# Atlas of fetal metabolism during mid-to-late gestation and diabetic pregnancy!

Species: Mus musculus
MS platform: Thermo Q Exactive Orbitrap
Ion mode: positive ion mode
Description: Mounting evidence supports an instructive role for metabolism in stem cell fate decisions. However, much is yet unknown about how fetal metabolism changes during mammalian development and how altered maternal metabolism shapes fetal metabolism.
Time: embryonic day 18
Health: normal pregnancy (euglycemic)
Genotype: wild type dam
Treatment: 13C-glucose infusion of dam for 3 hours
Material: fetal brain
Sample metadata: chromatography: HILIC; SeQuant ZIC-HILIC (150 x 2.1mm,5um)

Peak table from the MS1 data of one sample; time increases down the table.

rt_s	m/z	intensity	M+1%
255	362.0839	1.5e4	-
255	288.1174	1.3e4	-
258	193.0938	1.9e5	-
258	212.1279	1.4e5	-
258	212.0834	1.1e5	-
258	212.0857	1.0e5	-
258	158.0805	8.3e4	-
258	148.0960	8.1e4	-
258	269.0728	6.3e4	-
258	137.0260	5.0e4	-
258	168.0760	3.7e4	-
258	250.1032	3.5e4	-
258	231.1064	3.1e4	-
258	235.1164	3.0e4	-
258	171.1368	2.8e4	-
258	208.0975	2.7e4	-
258	149.1165	1.8e4	-
258	210.1121	1.8e4	-
258	157.0600	1.8e4	-
258	201.0858	1.6e4	-
261	209.0677	6.9e4	-
261	138.0423	6.2e4	-
261	233.1118	4.9e4	-
261	129.1019	4.5e4	-
261	275.1586	3.1e4	-
261	186.0864	2.8e4	-
261	350.1423	2.8e4	-
261	298.1842	2.2e4	-
261	384.1742	2.1e4	-
261	74.0968	1.8e4	-
261	319.1383	1.5e4	-
265	161.0913	5.2e4	-
265	324.1270	5.1e4	-
265	188.0909	4.7e4	-
265	307.1494	3.7e4	-
265	326.1792	3.4e4	-
265	210.0781	3.4e4	-
265	168.0681	3.4e4	-
265	364.1339	3.0e4	-
265	258.0933	2.9e4	-
265	184.0582	2.8e4	-
265	202.0701	2.5e4	-
265	438.1941	2.5e4	-
265	243.1690	2.3e4	-
265	209.0582	2.2e4	-
265	379.1952	2.1e4	-
265	201.1225	1.9e4	-
265	505.2182	1.8e4	-
265	226.1063	1.6e4	-
265	422.1819	1.5e4	-
268	132.0601	1.8e5	12
268	132.0949	1.4e5	-
268	350.1900	1.3e5	29
268	200.2363	1.3e5	14
268	267.1324	1.1e5	-
268	420.1773	1.1e5	-
268	198.0864	9.7e4	-
268	345.1285	9.3e4	-
268	136.0750	8.7e4	-
268	165.0853	6.1e4	-
268	176.0648	5.3e4	-
268	371.2347	5.2e4	-
268	173.1276	4.6e4	-
268	243.0848	4.6e4	-
268	353.1999	4.5e4	-
268	247.0465	3.6e4	-
268	174.0541	3.6e4	-
268	413.3711	3.1e4	-
268	144.1198	3.1e4	-
268	269.1358	2.5e4	-
268	417.1741	2.5e4	-
268	241.1111	2.4e4	-
268	163.0858	2.2e4	-
268	427.1793	2.1e4	-
268	371.1904	1.9e4	-
268	387.0839	1.8e4	-
268	86.1053	1.8e4	-
268	416.2577	1.7e4	-
268	337.1948	1.6e4	-
268	325.1417	1.5e4	-
268	285.1098	1.5e4	-
268	244.1894	1.4e4	-
271	132.1054	2.0e5	-
271	175.0008	1.3e5	-
271	204.0937	1.1e5	-
271	295.0644	6.0e4	-
271	257.0519	4.1e4	-
271	205.1559	3.4e4	-
271	321.0399	3.2e4	-
271	307.0916	3.1e4	-
271	455.2203	2.8e4	-
271	184.0597	2.7e4	-
271	175.9979	2.2e4	-
271	388.1328	1.9e4	-
271	197.9798	1.8e4	-
271	370.1130	1.5e4	-
275	132.1080	1.2e5	-
275	132.1120	8.5e4	-
275	85.0278	8.4e4	-
275	200.1749	8.2e4	-
